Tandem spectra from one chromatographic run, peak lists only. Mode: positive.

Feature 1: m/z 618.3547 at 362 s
86.0906=55.27 | 120.0770=33.33 | 123.0388=32.93 | 234.1201=28.86 | 309.1422=23.57 | 390.1763=31.30 | 393.9683=38.21 | 405.1730=31.30 | 413.9764=23.17 | 415.9814=24.39 | 475.9935=53.66 | 477.9918=79.69 | 540.0048=100.00 | 558.0192=34.16

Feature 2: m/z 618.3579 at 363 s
209.0802=19.09 | 239.1284=19.42 | 291.9384=18.77 | 393.9690=60.84 | 413.9791=25.56 | 455.9901=41.43 | 475.9949=20.39 | 477.9911=56.93 | 540.0098=100.00 | 558.0184=70.56

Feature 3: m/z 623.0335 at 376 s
111.0814=8.92 | 123.0385=9.83 | 137.0528=9.38 | 153.0521=11.64 | 197.0802=8.78 | 209.0791=15.58 | 237.1093=8.62 | 267.1263=15.88 | 311.9504=12.10 | 323.1507=8.78 | 373.9666=10.89 | 391.9706=8.92 | 393.9727=24.06 | 413.9779=24.66 | 415.9741=8.92 | 455.9904=12.10 | 475.9922=16.95 | 477.9903=27.37 | 540.0073=100.00 | 541.0162=12.40 | 558.0206=46.76 | 623.0337=56.87

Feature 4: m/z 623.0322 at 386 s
123.0394=22.78 | 125.0185=13.71 | 179.0611=15.93 | 209.0800=13.49 | 221.0752=13.27 | 265.1120=14.16 | 277.1794=19.47 | 279.1159=14.82 | 331.9470=12.62 | 393.9844=16.60 | 395.9756=24.56 | 413.9785=32.96 | 415.9689=17.26 | 455.9868=23.46 | 475.9968=14.60 | 477.9867=33.85 | 540.0041=89.36 | 558.0146=40.71 | 623.0313=100.00

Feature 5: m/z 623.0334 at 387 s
123.0381=23.97 | 125.9867=15.90 | 391.9861=13.94 | 393.9761=13.94 | 413.9783=14.93 | 415.9686=30.58 | 455.9888=46.23 | 475.9942=20.06 | 477.9871=61.39 | 540.0053=100.00 | 558.0169=42.08 | 623.0283=84.63

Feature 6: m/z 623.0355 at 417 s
123.0422=16.00 | 137.0559=25.07 | 193.0868=23.47 | 251.0877=19.47 | 291.9396=15.74 | 309.1487=16.80 | 331.9620=21.61 | 393.9700=28.55 | 413.9777=25.59 | 415.9620=26.14 | 455.9827=22.67 | 476.0068=27.46 | 477.9834=21.61 | 478.9877=15.20 | 540.0075=100.00 | 558.0149=32.00 | 623.0328=97.07

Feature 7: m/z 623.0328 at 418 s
123.0398=23.10 | 137.0538=20.88 | 289.9360=12.76 | 295.1540=14.05 | 311.9474=15.34 | 323.1452=16.45 | 393.9755=29.93 | 413.9783=13.68 | 415.9755=23.66 | 455.9867=10.53 | 475.9985=18.11 | 477.9895=52.86 | 540.0078=100.00 | 541.0107=16.82 | 558.0194=38.62 | 623.0335=75.99

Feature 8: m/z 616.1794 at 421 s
123.0387=14.90 | 137.0517=7.34 | 179.0683=5.44 | 195.0985=4.65 | 197.0763=6.07 | 211.0916=5.28 | 223.0946=6.94 | 253.1050=4.65 | 255.1224=6.15 | 313.1668=4.81 | 498.1517=5.44 | 540.0027=8.44 | 555.1650=6.62 | 557.1678=60.79 | 558.1687=31.71 | 559.1756=7.89 | 616.1786=100.00

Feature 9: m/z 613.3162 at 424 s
136.0741=9.33 | 137.0535=17.47 | 179.1007=11.07 | 181.0786=11.33 | 183.0619=7.73 | 279.1401=9.06 | 311.1444=8.00 | 557.1633=100.00 | 558.1652=34.13

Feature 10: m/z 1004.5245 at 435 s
84.0400=13.02 | 101.0672=70.21 | 104.0506=8.25 | 120.0768=11.18 | 136.0726=66.46 | 155.0799=8.04 | 187.1424=100.00 | 188.1435=8.04 | 215.1388=42.87 | 230.1498=7.77 | 232.1643=6.88 | 242.1532=6.54 | 247.1444=8.04 | 256.1287=6.48 | 265.1185=12.41 | 267.1159=21.68 | 283.1283=39.82 | 284.1251=27.54 | 343.1984=53.22 | 347.1738=8.04 | 367.1693=7.23 | 395.1554=7.84 | 396.1644=7.50 | 419.1931=16.64 | 447.1884=36.13 | 532.2726=7.84 | 560.2762=12.54 | 888.4752=10.09

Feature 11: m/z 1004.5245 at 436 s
84.0403=17.25 | 86.0921=13.05 | 101.0669=83.06 | 104.0483=10.95 | 120.0658=11.46 | 120.0731=13.56 | 129.0985=12.99 | 136.0726=86.67 | 187.1428=100.00 | 215.1379=55.08 | 230.1473=10.04 | 232.1647=15.65 | 265.1184=8.39 | 267.1140=24.96 | 283.1296=45.09 | 284.1260=44.97 | 295.1109=12.08 | 343.1991=48.56 | 350.1359=11.00 | 395.1581=12.76 | 396.1588=10.38 | 414.1724=17.13 | 419.1936=21.95 | 447.1903=51.17 | 448.1869=7.15 | 560.2751=14.98 | 661.3268=7.77 | 789.4158=8.91

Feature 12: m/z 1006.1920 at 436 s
84.0376=18.64 | 101.0664=92.77 | 120.0764=17.13 | 136.0728=98.39 | 137.0769=16.15 | 187.1431=100.00 | 215.1382=41.85 | 242.1476=12.13 | 265.1180=15.88 | 267.1215=17.66 | 283.1288=46.29 | 284.1264=38.45 | 295.1115=23.73 | 343.1979=61.57 | 344.1990=9.55 | 350.1341=9.19 | 395.1559=17.31 | 414.1670=12.49 | 419.1897=19.01 | 447.1872=33.28 | 448.1912=16.42 | 532.2990=12.49 | 558.2156=9.90 | 560.2708=17.75 | 626.3160=11.87 | 661.3174=9.45 | 671.3162=10.17 | 789.3898=10.71

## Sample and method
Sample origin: Homo sapiens
Acquired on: maXis
Preparation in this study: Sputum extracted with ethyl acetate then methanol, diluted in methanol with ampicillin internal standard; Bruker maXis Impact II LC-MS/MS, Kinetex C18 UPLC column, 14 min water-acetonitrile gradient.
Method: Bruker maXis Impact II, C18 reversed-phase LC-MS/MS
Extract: ethyl acetate and methanol
Material: sputum
Clinical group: cystic fibrosis
Data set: Longitudinal CF Sputum Samples
